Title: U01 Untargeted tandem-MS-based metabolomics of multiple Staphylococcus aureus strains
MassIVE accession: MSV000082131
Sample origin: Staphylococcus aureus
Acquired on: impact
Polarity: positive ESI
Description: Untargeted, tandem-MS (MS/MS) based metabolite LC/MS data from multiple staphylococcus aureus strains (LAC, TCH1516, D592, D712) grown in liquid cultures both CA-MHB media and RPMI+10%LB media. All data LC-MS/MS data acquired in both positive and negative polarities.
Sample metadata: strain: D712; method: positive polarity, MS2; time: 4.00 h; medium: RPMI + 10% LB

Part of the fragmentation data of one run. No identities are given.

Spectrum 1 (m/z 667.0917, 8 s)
mz=622.0230 int=100
mz=623.0422 int=22
mz=539.9876 int=11
mz=558.0061 int=5
mz=624.0361 int=4
mz=477.9828 int=4
mz=622.2189 int=3
mz=621.8566 int=3
mz=393.9647 int=3
mz=498.7960 int=2
mz=455.9924 int=2
mz=176.0544 int=2
mz=478.0988 int=2
mz=305.9457 int=2
mz=266.9616 int=2
mz=365.9880 int=2
mz=484.8924 int=2
mz=431.8597 int=2

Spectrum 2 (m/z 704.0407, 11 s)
mz=644.0078 int=100
mz=602.0236 int=12
mz=645.0248 int=10
mz=426.9101 int=6
mz=135.0008 int=6
mz=430.9121 int=6
mz=483.9648 int=5
mz=233.9892 int=5
mz=622.0231 int=5
mz=384.2993 int=5
mz=364.0227 int=5
mz=476.8705 int=5
mz=356.8233 int=5
mz=509.0113 int=5

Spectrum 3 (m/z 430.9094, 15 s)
mz=164.9254 int=100
mz=219.0822 int=82
mz=214.0019 int=39
mz=196.8680 int=27
mz=198.8552 int=24
mz=244.8675 int=23
mz=138.9030 int=16
mz=197.0959 int=15
mz=199.9882 int=14
mz=257.9426 int=14
mz=140.8988 int=13
mz=186.9033 int=12
mz=200.9961 int=11
mz=204.9081 int=10
mz=177.0123 int=10
mz=365.0955 int=10
mz=182.9003 int=10
mz=256.8139 int=10

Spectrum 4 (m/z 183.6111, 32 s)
mz=110.0718 int=100
mz=91.0566 int=25
mz=123.0459 int=16
mz=119.0505 int=14
mz=93.0453 int=13
mz=136.0735 int=13
mz=83.0594 int=11
mz=95.0521 int=11
mz=111.0704 int=10
mz=107.0493 int=9
mz=123.0708 int=7
mz=91.0760 int=6
mz=86.0994 int=5
mz=109.0373 int=4
mz=140.1497 int=4
mz=136.0249 int=4
mz=137.0903 int=4
mz=160.0888 int=4

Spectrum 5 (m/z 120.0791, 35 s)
mz=103.0552 int=100
mz=91.0523 int=20
mz=118.0682 int=9
mz=77.0392 int=8
mz=102.0492 int=7
mz=104.0553 int=6
mz=93.0610 int=4
mz=103.0170 int=4
mz=92.0583 int=3
mz=95.0465 int=3
mz=104.0329 int=2
mz=92.0899 int=2
mz=94.0723 int=2
mz=102.9421 int=2
mz=96.9751 int=2
mz=78.0422 int=2
mz=93.0420 int=2
mz=102.9041 int=2

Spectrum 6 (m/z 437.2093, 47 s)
mz=203.1011 int=100
mz=156.0761 int=79
mz=136.0752 int=55
mz=110.0710 int=43
mz=437.2094 int=26
mz=207.1126 int=17
mz=204.1056 int=9
mz=157.0791 int=6
mz=86.0972 int=4
mz=269.1618 int=4
mz=137.0775 int=4
mz=391.2119 int=4
mz=166.0586 int=3
mz=208.1142 int=3
mz=247.1592 int=3
mz=93.0439 int=3
mz=205.1068 int=2
mz=419.2053 int=2

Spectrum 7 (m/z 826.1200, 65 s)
mz=622.0287 int=100
mz=188.0695 int=33
mz=623.0321 int=15
mz=205.0980 int=12
mz=189.0717 int=4
mz=146.0593 int=2
mz=624.0356 int=2
mz=540.0172 int=1
mz=622.1791 int=1
mz=206.1025 int=1

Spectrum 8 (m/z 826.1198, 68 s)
mz=622.0333 int=100
mz=188.0706 int=36
mz=623.0403 int=13
mz=205.0971 int=9
mz=146.0615 int=5
mz=189.0760 int=4
mz=539.9987 int=2
mz=206.1055 int=2
mz=624.0379 int=2
mz=567.2758 int=2
mz=159.0880 int=1
mz=274.0969 int=1

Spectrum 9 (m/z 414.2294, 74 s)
mz=244.1269 int=100
mz=147.0721 int=42
mz=245.1323 int=19
mz=143.1150 int=13
mz=227.0950 int=11
mz=130.0533 int=10
mz=227.1117 int=9
mz=115.0817 int=4
mz=198.1425 int=4
mz=86.1009 int=3
mz=227.1445 int=3
mz=148.0757 int=3
mz=183.1285 int=3
mz=130.0234 int=3
mz=226.1093 int=3
mz=171.1138 int=2
mz=212.0653 int=2
mz=246.1170 int=2

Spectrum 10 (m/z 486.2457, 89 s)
mz=229.1527 int=100
mz=244.1236 int=26
mz=341.1953 int=24
mz=147.0731 int=21
mz=230.1680 int=18
mz=183.1400 int=15
mz=223.0568 int=14
mz=120.0822 int=13
mz=257.1251 int=12
mz=213.0871 int=12
mz=244.1717 int=12
mz=102.0584 int=11
mz=212.1071 int=11
mz=258.1045 int=11
mz=217.1404 int=11
mz=240.1065 int=9
mz=129.0577 int=9
mz=206.0425 int=9

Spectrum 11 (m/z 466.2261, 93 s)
mz=466.2299 int=100
mz=338.1651 int=51
mz=421.2008 int=38
mz=339.1718 int=25
mz=449.1948 int=22
mz=173.1242 int=17
mz=241.1200 int=14
mz=436.2175 int=14
mz=266.1108 int=9
mz=216.0956 int=9
mz=110.0744 int=9
mz=201.1264 int=8
mz=211.1401 int=8
mz=379.1991 int=7
mz=460.7039 int=7
mz=242.1093 int=7
mz=298.1040 int=6
mz=308.1466 int=6

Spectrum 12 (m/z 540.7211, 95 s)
mz=201.1234 int=100
mz=147.0751 int=24
mz=229.1208 int=23
mz=156.0997 int=18
mz=185.0541 int=17
mz=130.0480 int=16
mz=245.0763 int=16
mz=262.1024 int=15
mz=199.0693 int=12
mz=342.1722 int=9
mz=202.1206 int=8
mz=300.1240 int=8
mz=153.0675 int=8
mz=274.0989 int=7
mz=217.0846 int=7
mz=355.1615 int=7
mz=502.2108 int=7
mz=202.0847 int=7

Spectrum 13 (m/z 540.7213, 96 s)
mz=201.1217 int=100
mz=130.0469 int=33
mz=217.0824 int=26
mz=199.0660 int=20
mz=229.1208 int=19
mz=171.0747 int=17
mz=147.0735 int=17
mz=102.0560 int=16
mz=245.0787 int=16
mz=227.0617 int=15
mz=262.1027 int=15
mz=189.0865 int=14
mz=244.0941 int=12
mz=264.1013 int=10
mz=245.1060 int=10
mz=145.0629 int=9
mz=120.0823 int=9
mz=282.1127 int=8

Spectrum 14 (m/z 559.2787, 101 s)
mz=244.1287 int=100
mz=147.0747 int=29
mz=227.1017 int=19
mz=147.0556 int=15
mz=245.1417 int=14
mz=282.1129 int=11
mz=130.0453 int=11
mz=300.0996 int=10
mz=229.1028 int=9
mz=344.1274 int=8
mz=172.0700 int=8
mz=216.1368 int=8
mz=557.3055 int=8
mz=302.1303 int=7
mz=315.0385 int=7
mz=348.1417 int=7
mz=127.0839 int=7
mz=175.0747 int=7

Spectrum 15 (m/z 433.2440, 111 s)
mz=433.2486 int=100
mz=336.1876 int=52
mz=235.0995 int=27
mz=337.1924 int=25
mz=138.0555 int=14
mz=239.1368 int=14
mz=406.2458 int=9
mz=320.1872 int=9
mz=129.0994 int=9
mz=240.1247 int=8
mz=244.1156 int=8
mz=150.0536 int=7
mz=334.1627 int=6
mz=338.1960 int=6
mz=239.1005 int=6
mz=391.1985 int=6
mz=120.0943 int=6
mz=269.0462 int=5

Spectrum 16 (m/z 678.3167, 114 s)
mz=244.1285 int=100
mz=304.1004 int=91
mz=322.1207 int=84
mz=678.3246 int=81
mz=417.1860 int=69
mz=435.2038 int=57
mz=235.0844 int=57
mz=407.2001 int=47
mz=323.1200 int=28
mz=436.2039 int=27
mz=389.1906 int=25
mz=332.1520 int=23
mz=408.2268 int=18
mz=418.1987 int=17
mz=147.0835 int=17
mz=305.1024 int=10
mz=390.1967 int=9
mz=357.1993 int=9

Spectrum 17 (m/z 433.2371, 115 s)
mz=336.1895 int=100
mz=138.0533 int=40
mz=239.1414 int=30
mz=235.1103 int=20
mz=337.1938 int=19
mz=237.1259 int=10
mz=318.1853 int=7
mz=236.1079 int=6
mz=185.0967 int=5
mz=240.1326 int=5
mz=165.1067 int=5
mz=241.1302 int=5
mz=150.0246 int=5
mz=143.0253 int=4
mz=139.0551 int=4
mz=247.1123 int=4
mz=334.1624 int=4
mz=405.2426 int=4

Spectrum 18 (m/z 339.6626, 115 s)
mz=235.0847 int=100
mz=304.1137 int=40
mz=190.0626 int=28
mz=189.0791 int=20
mz=217.0732 int=18
mz=322.1265 int=16
mz=241.1095 int=15
mz=180.0809 int=15
mz=218.0582 int=13
mz=244.1362 int=13
mz=165.0814 int=13
mz=130.0471 int=11
mz=193.0739 int=11
mz=207.0945 int=10
mz=191.0706 int=10
mz=294.0901 int=10
mz=227.1084 int=9
mz=305.1171 int=8

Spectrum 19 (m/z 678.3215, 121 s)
mz=244.1283 int=100
mz=322.1113 int=64
mz=407.2056 int=58
mz=678.3265 int=52
mz=435.2019 int=50
mz=417.1870 int=43
mz=147.0770 int=39
mz=304.1001 int=33
mz=235.0831 int=26
mz=227.1106 int=18
mz=227.0772 int=17
mz=436.1947 int=15
mz=418.1960 int=15
mz=323.1319 int=14
mz=294.1172 int=14
mz=332.1473 int=14
mz=389.1399 int=13
mz=389.2018 int=12

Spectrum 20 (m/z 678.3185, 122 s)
mz=322.1156 int=100
mz=244.1349 int=98
mz=678.3276 int=64
mz=304.1126 int=63
mz=235.0816 int=60
mz=435.2097 int=47
mz=435.1794 int=45
mz=417.1925 int=43
mz=407.1822 int=38
mz=407.2090 int=36
mz=147.0798 int=29
mz=323.1231 int=24
mz=227.1008 int=22
mz=417.1565 int=20
mz=332.1650 int=17
mz=332.1162 int=16
mz=245.1463 int=15
mz=389.1825 int=14

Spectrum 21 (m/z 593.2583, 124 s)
mz=593.2633 int=100
mz=522.2123 int=23
mz=308.1593 int=9
mz=549.2401 int=9
mz=240.1354 int=7
mz=332.1507 int=6
mz=331.8119 int=6
mz=478.1916 int=6
mz=376.1269 int=5
mz=591.3234 int=5
mz=563.2469 int=5
mz=188.1183 int=5
mz=223.1585 int=5
mz=503.8083 int=4
mz=185.0862 int=4
mz=450.2160 int=4
mz=201.1244 int=4
mz=487.5851 int=4

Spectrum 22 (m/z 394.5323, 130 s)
mz=223.1539 int=100
mz=110.0718 int=72
mz=251.1518 int=46
mz=178.1337 int=39
mz=361.2004 int=34
mz=362.1972 int=24
mz=130.0522 int=23
mz=240.1311 int=23
mz=129.1040 int=23
mz=376.1936 int=21
mz=227.0614 int=21
mz=379.2112 int=20
mz=224.1590 int=19
mz=93.0466 int=17
mz=309.6675 int=17
mz=84.0438 int=14
mz=102.0562 int=14
mz=148.0605 int=14

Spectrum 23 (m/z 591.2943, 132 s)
mz=332.1471 int=100
mz=223.1560 int=78
mz=591.2939 int=45
mz=235.0925 int=44
mz=110.0727 int=36
mz=424.7209 int=35
mz=361.1965 int=33
mz=185.0937 int=32
mz=240.1363 int=27
mz=251.1466 int=26
mz=138.0646 int=26
mz=411.7250 int=25
mz=501.2356 int=24
mz=333.1479 int=23
mz=187.1103 int=19
mz=425.2226 int=19
mz=376.1957 int=18
mz=199.0997 int=18

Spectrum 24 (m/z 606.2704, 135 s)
mz=203.1080 int=100
mz=245.0652 int=59
mz=231.0868 int=49
mz=346.1076 int=31
mz=217.1082 int=31
mz=346.1363 int=30
mz=245.1276 int=30
mz=217.0899 int=29
mz=185.1000 int=28
mz=243.1361 int=27
mz=199.0754 int=19
mz=217.1335 int=19
mz=346.1886 int=19
mz=140.0744 int=19
mz=203.0576 int=17
mz=168.0484 int=17
mz=475.1558 int=16
mz=217.0581 int=16

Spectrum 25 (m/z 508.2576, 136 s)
mz=227.1107 int=100
mz=508.2589 int=77
mz=110.0709 int=72
mz=391.2156 int=54
mz=419.1989 int=33
mz=209.1000 int=19
mz=213.1137 int=19
mz=254.1444 int=16
mz=392.2151 int=15
mz=407.2273 int=14
mz=83.0623 int=14
mz=203.0970 int=13
mz=437.1969 int=13
mz=181.0843 int=12
mz=181.1112 int=11
mz=228.1065 int=10
mz=197.1298 int=10
mz=346.0928 int=10

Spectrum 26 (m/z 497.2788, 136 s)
mz=230.1112 int=100
mz=155.0810 int=57
mz=127.0880 int=40
mz=213.0879 int=17
mz=133.0646 int=15
mz=231.1203 int=14
mz=156.0759 int=8
mz=277.0892 int=4
mz=240.1666 int=4
mz=185.1788 int=4
mz=241.1749 int=4
mz=281.0827 int=4
mz=169.0614 int=4
mz=306.1192 int=4
mz=172.1232 int=4
mz=230.2057 int=4
mz=219.0258 int=3
mz=110.0713 int=3

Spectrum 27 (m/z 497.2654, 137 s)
mz=230.1170 int=100
mz=155.0828 int=32
mz=231.1204 int=17
mz=127.0894 int=16
mz=213.0903 int=12
mz=133.0614 int=9
mz=240.1764 int=5
mz=230.0665 int=4
mz=497.2727 int=4
mz=214.0930 int=3
mz=250.1581 int=3
mz=156.0818 int=3
mz=268.1686 int=3
mz=115.0853 int=2
mz=214.1161 int=2
mz=327.1747 int=2
mz=70.0759 int=2
mz=223.1610 int=2

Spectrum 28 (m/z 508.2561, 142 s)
mz=110.0724 int=100
mz=227.1194 int=46
mz=391.2212 int=23
mz=419.2175 int=15
mz=209.1081 int=11
mz=392.2203 int=6
mz=228.1212 int=5
mz=111.0722 int=5
mz=86.0955 int=5
mz=181.1108 int=4
mz=419.1600 int=4
mz=156.0795 int=4
mz=254.1543 int=4
mz=166.0650 int=4
mz=437.2316 int=3
mz=223.1638 int=3
mz=169.0587 int=3
mz=93.0454 int=3

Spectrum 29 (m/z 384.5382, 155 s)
mz=110.0718 int=100
mz=266.1281 int=61
mz=155.0906 int=46
mz=235.1191 int=39
mz=249.0953 int=26
mz=259.1365 int=25
mz=363.1802 int=24
mz=207.1245 int=17
mz=84.0468 int=15
mz=217.1199 int=14
mz=101.0701 int=14
mz=237.1286 int=14
mz=345.1714 int=12
mz=219.1069 int=11
mz=208.1107 int=9
mz=267.1296 int=9
mz=346.1504 int=8
mz=183.1484 int=8

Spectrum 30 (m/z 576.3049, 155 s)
mz=314.1716 int=100
mz=217.1194 int=90
mz=363.1775 int=42
mz=266.1250 int=31
mz=235.1199 int=30
mz=315.1690 int=23
mz=428.2144 int=18
mz=573.3209 int=15
mz=500.2441 int=15
mz=155.0940 int=14
mz=110.0714 int=13
mz=218.1211 int=13
mz=331.1631 int=12
mz=419.7185 int=12
mz=245.1300 int=10
mz=249.0989 int=9
mz=259.1382 int=8
mz=301.1612 int=7

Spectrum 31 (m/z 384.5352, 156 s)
mz=110.0706 int=100
mz=266.1256 int=47
mz=155.0904 int=44
mz=235.1149 int=25
mz=363.1807 int=22
mz=249.0981 int=21
mz=259.1362 int=20
mz=207.1227 int=15
mz=217.1162 int=15
mz=237.1305 int=11
mz=101.0710 int=11
mz=183.1447 int=9
mz=315.1528 int=8
mz=300.1416 int=8
mz=221.1042 int=7
mz=345.1650 int=7
mz=84.0461 int=7
mz=208.1063 int=7

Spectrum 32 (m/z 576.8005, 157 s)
mz=314.1712 int=100
mz=217.1172 int=87
mz=363.1832 int=42
mz=266.1174 int=39
mz=235.1169 int=32
mz=155.0901 int=25
mz=315.1735 int=24
mz=428.2118 int=19
mz=110.0701 int=19
mz=419.7179 int=18
mz=331.1601 int=14
mz=500.2203 int=14
mz=259.1409 int=12
mz=218.1197 int=12
mz=249.0909 int=11
mz=573.3211 int=11
mz=226.1169 int=9
mz=195.1114 int=8

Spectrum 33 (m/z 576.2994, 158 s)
mz=217.1174 int=100
mz=314.1693 int=96
mz=235.1173 int=49
mz=266.1226 int=44
mz=363.1741 int=36
mz=155.0915 int=25
mz=315.1733 int=18
mz=110.0696 int=18
mz=428.2175 int=13
mz=218.1237 int=13
mz=331.1589 int=12
mz=249.0986 int=12
mz=391.1709 int=11
mz=183.1460 int=11
mz=500.2308 int=11
mz=259.1323 int=10
mz=573.3170 int=10
mz=166.0595 int=10

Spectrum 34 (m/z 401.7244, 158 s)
mz=244.1265 int=100
mz=299.2049 int=54
mz=147.0729 int=48
mz=136.0719 int=47
mz=129.0994 int=46
mz=233.1237 int=46
mz=183.1437 int=38
mz=281.1896 int=38
mz=181.1290 int=34
mz=130.0486 int=31
mz=227.1005 int=31
mz=200.1330 int=26
mz=247.1372 int=20
mz=155.1177 int=20
mz=84.0806 int=18
mz=182.1280 int=18
mz=169.1307 int=17
mz=245.1278 int=16

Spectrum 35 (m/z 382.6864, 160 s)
mz=110.0699 int=100
mz=266.1206 int=73
mz=155.0942 int=62
mz=259.1324 int=42
mz=244.1554 int=35
mz=217.1157 int=32
mz=363.1855 int=29
mz=363.1578 int=28
mz=249.0937 int=28
mz=235.1138 int=24
mz=195.0725 int=20
mz=237.1159 int=19
mz=207.1219 int=18
mz=181.0936 int=17
mz=267.1224 int=14
mz=111.0703 int=13
mz=101.0732 int=13
mz=196.0554 int=13

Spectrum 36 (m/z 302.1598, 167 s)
mz=136.0739 int=100
mz=130.0469 int=67
mz=233.1309 int=65
mz=169.1323 int=48
mz=197.1322 int=45
mz=147.0793 int=29
mz=137.0699 int=28
mz=244.1247 int=26
mz=227.1033 int=20
mz=119.0472 int=17
mz=98.0565 int=17
mz=84.0451 int=14
mz=110.0693 int=14
mz=261.1415 int=14
mz=234.1333 int=11
mz=153.1451 int=11
mz=210.0993 int=10
mz=198.1361 int=10

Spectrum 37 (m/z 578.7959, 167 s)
mz=217.1189 int=100
mz=314.1731 int=35
mz=235.1200 int=14
mz=578.8015 int=12
mz=363.1765 int=11
mz=337.1493 int=11
mz=266.1263 int=11
mz=218.1218 int=10
mz=469.2041 int=9
mz=110.0719 int=8
mz=129.1001 int=7
mz=199.1091 int=7
mz=429.2226 int=6
mz=244.1300 int=6
mz=354.1792 int=6
mz=231.0985 int=6
mz=259.1350 int=5
mz=226.1191 int=5

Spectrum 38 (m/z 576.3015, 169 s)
mz=217.1180 int=100
mz=314.1724 int=82
mz=428.2183 int=44
mz=363.1785 int=33
mz=331.1627 int=31
mz=235.1192 int=27
mz=266.1267 int=22
mz=226.1153 int=22
mz=245.1212 int=18
mz=218.1239 int=15
mz=155.0902 int=13
mz=195.1123 int=12
mz=315.1763 int=11
mz=120.0813 int=11
mz=429.2059 int=11
mz=500.2432 int=10
mz=406.2171 int=10
mz=323.1710 int=9

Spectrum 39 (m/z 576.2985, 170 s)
mz=217.1202 int=100
mz=314.1730 int=91
mz=428.2194 int=65
mz=331.1630 int=49
mz=245.1291 int=44
mz=226.1172 int=32
mz=363.1793 int=28
mz=266.1248 int=27
mz=235.1195 int=23
mz=315.1609 int=23
mz=429.2171 int=22
mz=110.0728 int=19
mz=120.0785 int=19
mz=259.1373 int=18
mz=364.1814 int=14
mz=234.1056 int=13
mz=500.2383 int=11
mz=573.3254 int=11

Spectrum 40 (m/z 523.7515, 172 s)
mz=217.1204 int=100
mz=394.1641 int=69
mz=110.0713 int=47
mz=227.1101 int=42
mz=376.1454 int=39
mz=348.1545 int=38
mz=395.1623 int=30
mz=244.1210 int=23
mz=314.1764 int=17
mz=120.0824 int=16
mz=133.0573 int=14
mz=170.0430 int=13
mz=245.1041 int=12
mz=129.0966 int=12
mz=472.2784 int=12
mz=213.1296 int=11
mz=183.1441 int=10
mz=474.2365 int=10

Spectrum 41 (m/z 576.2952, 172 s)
mz=314.1673 int=100
mz=217.1212 int=91
mz=428.2076 int=66
mz=331.1549 int=44
mz=363.1770 int=40
mz=235.1172 int=39
mz=266.1191 int=28
mz=226.1187 int=27
mz=315.1707 int=25
mz=245.1278 int=19
mz=120.0802 int=17
mz=429.2093 int=16
mz=110.0695 int=16
mz=249.1017 int=15
mz=167.1165 int=14
mz=195.1121 int=14
mz=500.2367 int=13
mz=315.1451 int=13

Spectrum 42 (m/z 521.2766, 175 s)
mz=217.1183 int=100
mz=129.1029 int=53
mz=245.1099 int=49
mz=201.1243 int=35
mz=229.1163 int=22
mz=226.1187 int=20
mz=199.1047 int=19
mz=231.0944 int=17
mz=244.1265 int=15
mz=133.0599 int=14
mz=244.0878 int=13
mz=359.1144 int=12
mz=227.1065 int=11
mz=259.0876 int=11
mz=241.0836 int=10
mz=209.0910 int=10
mz=246.1147 int=10
mz=394.1537 int=9

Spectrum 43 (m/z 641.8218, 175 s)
mz=314.1695 int=100
mz=217.1168 int=54
mz=269.1047 int=35
mz=363.1762 int=21
mz=380.1696 int=21
mz=397.1649 int=21
mz=315.1702 int=15
mz=485.2431 int=14
mz=235.1149 int=13
mz=641.8162 int=12
mz=252.0806 int=10
mz=428.6960 int=9
mz=573.3110 int=9
mz=218.1225 int=9
mz=364.1790 int=8
mz=166.0592 int=8
mz=391.1656 int=7
mz=266.1221 int=7

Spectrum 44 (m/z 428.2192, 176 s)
mz=110.0744 int=100
mz=269.1084 int=98
mz=217.1189 int=61
mz=380.1754 int=58
mz=397.1699 int=55
mz=266.1307 int=53
mz=235.1196 int=47
mz=166.0604 int=46
mz=363.1765 int=38
mz=155.0945 int=34
mz=183.1505 int=34
mz=207.1295 int=33
mz=252.0874 int=26
mz=302.1505 int=25
mz=241.1180 int=24
mz=324.6576 int=22
mz=259.1391 int=19
mz=296.1639 int=19

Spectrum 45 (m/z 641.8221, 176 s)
mz=314.1711 int=100
mz=217.1191 int=48
mz=269.1091 int=29
mz=363.1801 int=19
mz=397.1603 int=18
mz=380.1699 int=17
mz=235.1215 int=17
mz=315.1747 int=14
mz=631.2856 int=11
mz=380.6692 int=11
mz=266.1260 int=11
mz=324.6516 int=10
mz=485.2441 int=10
mz=327.1699 int=9
mz=302.1489 int=8
mz=428.7036 int=8
mz=166.0673 int=8
mz=573.3315 int=8

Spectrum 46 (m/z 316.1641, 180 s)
mz=272.1373 int=100
mz=129.1014 int=39
mz=200.1490 int=24
mz=120.0783 int=20
mz=213.0877 int=18
mz=183.1223 int=17
mz=273.1424 int=13
mz=112.0873 int=11
mz=130.1070 int=10
mz=304.1643 int=10
mz=258.1609 int=10
mz=222.1213 int=9
mz=240.1351 int=8
mz=255.1115 int=8
mz=175.1239 int=7
mz=227.1118 int=7
mz=130.0466 int=7
mz=309.1924 int=7

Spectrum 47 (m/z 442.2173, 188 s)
mz=110.0682 int=100
mz=217.0831 int=92
mz=181.0597 int=78
mz=140.0695 int=77
mz=235.1181 int=74
mz=245.0768 int=68
mz=102.0509 int=50
mz=203.0970 int=50
mz=251.1468 int=48
mz=129.0972 int=45
mz=253.1214 int=43
mz=227.0632 int=41
mz=339.2046 int=40
mz=199.0679 int=38
mz=130.0447 int=33
mz=185.0952 int=33
mz=226.1201 int=32
mz=244.1278 int=29

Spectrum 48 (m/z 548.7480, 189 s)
mz=229.1539 int=100
mz=241.0795 int=28
mz=369.1378 int=20
mz=244.0927 int=19
mz=243.1054 int=19
mz=195.0747 int=18
mz=258.1089 int=16
mz=240.0999 int=16
mz=230.1573 int=15
mz=213.0864 int=14
mz=483.1895 int=14
mz=226.0800 int=14
mz=337.1103 int=12
mz=181.0939 int=11
mz=101.0701 int=11
mz=183.1474 int=10
mz=244.1263 int=10
mz=403.1310 int=9

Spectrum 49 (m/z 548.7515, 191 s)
mz=229.1528 int=100
mz=369.1350 int=36
mz=244.1294 int=35
mz=226.0784 int=28
mz=241.0797 int=26
mz=195.0755 int=26
mz=181.0584 int=26
mz=213.0842 int=25
mz=244.0930 int=24
mz=84.0417 int=23
mz=198.0888 int=21
mz=243.1077 int=18
mz=217.0815 int=18
mz=181.0953 int=17
mz=245.0682 int=17
mz=258.1150 int=16
mz=130.0625 int=16
mz=230.1178 int=14

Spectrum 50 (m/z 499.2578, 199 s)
mz=474.2079 int=100
mz=217.1169 int=84
mz=346.1503 int=53
mz=314.1687 int=49
mz=363.1772 int=47
mz=446.2135 int=29
mz=475.2108 int=27
mz=266.1237 int=23
mz=191.0809 int=17
mz=110.0699 int=12
mz=364.1749 int=11
mz=347.1500 int=11
mz=181.0952 int=10
mz=218.1191 int=10
mz=209.0903 int=9
mz=199.1079 int=9
mz=155.0882 int=9
mz=296.1585 int=8

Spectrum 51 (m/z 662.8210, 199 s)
mz=203.1006 int=100
mz=245.0758 int=59
mz=662.8210 int=59
mz=416.1351 int=42
mz=231.0993 int=41
mz=110.0712 int=39
mz=346.1194 int=38
mz=253.1254 int=38
mz=244.1290 int=36
mz=475.1708 int=35
mz=398.1214 int=31
mz=622.0247 int=31
mz=217.0876 int=31
mz=197.1229 int=29
mz=329.1016 int=27
mz=330.2013 int=26
mz=326.1765 int=26
mz=168.0665 int=23

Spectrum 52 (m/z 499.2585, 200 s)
mz=474.2088 int=100
mz=217.1176 int=88
mz=363.1782 int=60
mz=346.1512 int=56
mz=314.1706 int=56
mz=446.2162 int=33
mz=191.0796 int=25
mz=475.2131 int=22
mz=110.0720 int=21
mz=266.1253 int=20
mz=181.0978 int=11
mz=318.1553 int=11
mz=364.1749 int=11
mz=155.0930 int=10
mz=218.1223 int=10
mz=347.1535 int=10
mz=209.0913 int=7
mz=296.1624 int=7

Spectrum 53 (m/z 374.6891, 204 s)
mz=244.1623 int=100
mz=167.0798 int=75
mz=185.0897 int=40
mz=217.1313 int=36
mz=147.1101 int=31
mz=226.1519 int=18
mz=233.0923 int=16
mz=245.1630 int=14
mz=130.0844 int=13
mz=129.1012 int=12
mz=245.1259 int=11
mz=120.0784 int=10
mz=122.0582 int=10
mz=168.0822 int=9
mz=140.0677 int=9
mz=104.0521 int=6
mz=84.0793 int=5
mz=209.1293 int=5

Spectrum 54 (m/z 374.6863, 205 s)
mz=244.1644 int=100
mz=167.0806 int=81
mz=185.0910 int=43
mz=147.1117 int=37
mz=217.1323 int=35
mz=130.0847 int=20
mz=226.1536 int=16
mz=233.0931 int=14
mz=129.1013 int=13
mz=120.0793 int=12
mz=245.1667 int=12
mz=122.0589 int=10
mz=245.1292 int=9
mz=140.0694 int=9
mz=104.0514 int=8
mz=168.0843 int=7
mz=209.1268 int=6
mz=102.0538 int=5

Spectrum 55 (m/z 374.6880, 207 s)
mz=244.1624 int=100
mz=167.0795 int=94
mz=185.0901 int=58
mz=217.1313 int=39
mz=147.1119 int=32
mz=120.0776 int=19
mz=129.0992 int=17
mz=233.0952 int=14
mz=245.1272 int=14
mz=130.0830 int=13
mz=226.1518 int=11
mz=122.0575 int=11
mz=140.0660 int=10
mz=245.1635 int=9
mz=209.1262 int=7
mz=104.0449 int=7
mz=168.0784 int=7
mz=243.1313 int=5

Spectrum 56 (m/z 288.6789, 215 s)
mz=110.0710 int=100
mz=178.1344 int=73
mz=223.1552 int=64
mz=116.0708 int=21
mz=251.1514 int=15
mz=224.1598 int=11
mz=206.1267 int=10
mz=111.0769 int=8
mz=179.1377 int=8
mz=93.0465 int=5
mz=138.0643 int=4
mz=183.1510 int=4
mz=181.1090 int=4
mz=83.0598 int=4
mz=95.0603 int=4
mz=233.1393 int=3
mz=155.0921 int=3
mz=86.0961 int=3

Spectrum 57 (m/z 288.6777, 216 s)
mz=110.0702 int=100
mz=178.1317 int=61
mz=223.1545 int=55
mz=116.0694 int=22
mz=251.1494 int=20
mz=179.1358 int=7
mz=206.1278 int=6
mz=138.0635 int=5
mz=224.1552 int=5
mz=93.0439 int=5
mz=95.0605 int=4
mz=181.1079 int=4
mz=111.0732 int=4
mz=83.0591 int=4
mz=233.1385 int=4
mz=166.0579 int=3
mz=123.0545 int=3
mz=155.0912 int=3

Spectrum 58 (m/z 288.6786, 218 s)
mz=110.0710 int=100
mz=223.1558 int=56
mz=178.1333 int=56
mz=251.1496 int=17
mz=116.0701 int=16
mz=179.1360 int=9
mz=224.1573 int=7
mz=206.1301 int=5
mz=111.0748 int=5
mz=138.0668 int=5
mz=95.0605 int=5
mz=181.1074 int=4
mz=93.0434 int=4
mz=252.1529 int=3
mz=83.0614 int=3
mz=233.1386 int=2
mz=155.0935 int=2
mz=183.1489 int=2

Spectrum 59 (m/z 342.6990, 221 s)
mz=215.1369 int=100
mz=243.1322 int=88
mz=213.0839 int=25
mz=230.1137 int=16
mz=86.0943 int=15
mz=216.1384 int=11
mz=197.1280 int=10
mz=102.0532 int=10
mz=244.1331 int=9
mz=183.1464 int=7
mz=133.0600 int=6
mz=185.1628 int=5
mz=170.1188 int=4
mz=211.1418 int=3
mz=314.2059 int=3
mz=152.1049 int=3
mz=225.1203 int=2
mz=169.1282 int=2

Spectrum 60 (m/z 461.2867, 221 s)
mz=263.1386 int=100
mz=223.1544 int=55
mz=360.1958 int=51
mz=110.0702 int=45
mz=229.1544 int=26
mz=348.1921 int=24
mz=361.1996 int=23
mz=169.1297 int=23
mz=251.1495 int=22
mz=264.1397 int=17
mz=197.1254 int=14
mz=226.1230 int=11
mz=217.1307 int=10
mz=211.1417 int=10
mz=171.0707 int=9
mz=349.1896 int=9
mz=205.0992 int=9
mz=129.1058 int=9
